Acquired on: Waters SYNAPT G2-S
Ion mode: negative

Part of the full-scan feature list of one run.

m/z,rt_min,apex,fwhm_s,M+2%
102.934,14.01,1.1e3,6,-
348.828,14.01,9.6e2,4,-
454.840,14.01,9.5e2,5,-
254.841,14.01,9.2e2,5,-
606.791,14.01,8.7e2,11,-
328.858,14.01,8.1e2,6,-
341.839,14.01,7.5e2,6,-
145.942,14.01,7.3e2,5,-
148.919,14.01,6.3e2,7,-
542.776,14.01,5.9e2,4,-
460.856,14.01,5.8e2,12,-
524.808,14.01,5.7e2,7,-
280.892,14.01,5.6e2,4,-
326.880,14.01,5.4e2,4,-
101.952,14.01,5.2e2,4,-
310.885,14.01,5.2e2,6,-
590.815,14.01,4.8e2,8,-
564.762,14.01,4.6e2,4,-
510.811,14.01,4.3e2,6,-
442.822,14.01,4.2e2,10,-
256.855,14.01,4.0e2,5,-
436.865,14.01,3.8e2,5,-
190.929,14.02,2.5e3,5,-
342.836,14.02,2.0e3,4,-
102.949,14.02,1.3e3,4,-
280.860,14.02,4.8e2,6,-
622.733,14.02,3.9e2,6,-
688.735,14.02,3.9e2,8,-
150.938,14.02,3.8e2,18,-
632.748,14.02,3.7e2,6,-
195.914,14.02,3.6e2,15,-
320.886,14.04,3.2e3,5,-
434.871,14.04,2.1e3,5,-
146.939,14.04,1.7e3,5,-
588.818,14.04,1.2e3,9,-
276.896,14.04,9.0e2,4,-
456.859,14.04,6.9e2,4,-
506.835,14.04,5.3e2,6,-
388.874,14.04,5.3e2,4,-
102.972,14.04,5.2e2,24,-
340.836,14.04,4.8e2,4,-
86.977,14.04,4.6e2,23,-
544.783,14.04,4.5e2,11,-
518.829,14.04,4.2e2,4,-
132.927,14.04,4.2e2,9,-
464.830,14.04,3.4e2,12,-
146.961,14.06,2.9e3,19,-
440.888,14.06,2.3e3,7,-
324.863,14.06,2.0e3,7,-
372.901,14.06,1.4e3,8,-
570.845,14.06,1.2e3,4,-
502.858,14.06,1.2e3,4,-
308.889,14.06,9.6e2,9,-
376.878,14.06,9.0e2,11,-
586.817,14.06,6.5e2,6,-
438.850,14.06,6.4e2,4,-
544.793,14.06,5.8e2,4,-
164.928,14.06,5.3e2,27,-
294.886,14.06,5.2e2,13,-
178.949,14.06,5.2e2,17,-
354.895,14.06,4.9e2,8,-
226.966,14.06,4.2e2,11,-
524.848,14.06,4.0e2,6,-
118.966,14.06,3.8e2,17,-
444.865,14.07,1.4e3,8,-
508.874,14.07,1.2e3,7,-
528.824,14.07,9.7e2,10,-
268.868,14.07,6.6e2,5,-
574.822,14.07,6.3e2,7,-
644.849,14.07,4.7e2,6,-
612.779,14.07,4.5e2,6,-
352.857,14.07,3.6e2,6,-
512.851,14.09,9.9e2,9,-
576.862,14.09,6.7e2,7,-
582.881,14.09,3.6e2,9,-
310.931,14.12,2.1e3,17,-
378.918,14.12,1.9e3,16,-
580.840,14.14,7.2e2,8,-
218.983,14.15,3.7e2,12,-
167.918,14.15,3.5e2,26,-
382.894,14.17,5.5e2,14,-
596.815,14.17,4.3e2,9,-
384.934,14.19,9.8e2,18,-
446.905,14.19,8.9e2,16,-
360.913,14.19,5.7e2,15,-
274.885,14.19,3.6e2,10,-
224.939,14.21,1.0e3,18,-
450.882,14.21,9.0e2,15,-
514.892,14.21,8.8e2,13,-
289.885,14.21,7.9e2,11,-
292.926,14.21,6.4e2,17,-
134.866,14.22,5.1e2,20,-
178.933,14.22,4.7e2,9,-
586.856,14.22,4.3e2,15,-
132.868,14.22,4.3e2,19,-
518.868,14.24,6.3e2,14,-
520.909,14.24,6.3e2,13,-
588.897,14.24,4.4e2,14,-
452.922,14.26,9.2e2,15,-
339.867,14.26,8.9e2,17,-
492.808,14.27,5.2e2,28,-
654.843,14.27,3.8e2,14,-
596.809,14.30,5.0e2,20,-
262.853,14.30,4.4e2,13,-
273.882,14.32,3.6e2,40,-
241.910,14.37,4.5e2,7,-
500.790,14.37,3.5e2,18,-
399.866,14.37,3.5e2,29,-
312.840,14.41,4.3e2,33,-
238.932,14.41,3.4e2,27,-
409.823,14.42,4.8e2,10,-
612.786,14.44,6.5e2,10,-
430.805,14.49,7.9e2,13,-
508.747,14.50,6.0e2,24,-
560.761,14.50,4.7e2,26,-
538.783,14.50,4.4e2,9,-
576.732,14.52,6.4e2,15,-
250.840,14.54,6.4e2,28,-
430.801,14.54,5.6e2,10,-
476.777,14.54,5.5e2,8,-
440.760,14.54,3.9e2,20,-
492.808,14.54,3.7e2,11,-
276.896,14.54,3.5e2,23,-
376.884,14.55,4.6e2,24,-
192.929,14.55,3.5e2,13,-
476.774,14.57,6.8e2,26,-
152.914,14.57,3.6e2,41,-
576.739,14.59,5.5e2,8,-
332.878,14.59,4.6e2,11,-
230.882,14.61,3.4e2,28,-
218.869,14.64,6.0e2,10,-
524.848,14.64,4.0e2,7,-
472.832,14.67,5.7e2,25,-
628.750,14.67,5.2e2,7,-
341.837,14.69,5.4e2,19,-
476.779,14.70,4.4e2,8,-
234.868,14.74,3.9e2,30,-
274.881,14.85,3.6e2,10,-
444.870,14.92,5.2e2,15,-
364.832,14.92,3.4e2,10,-
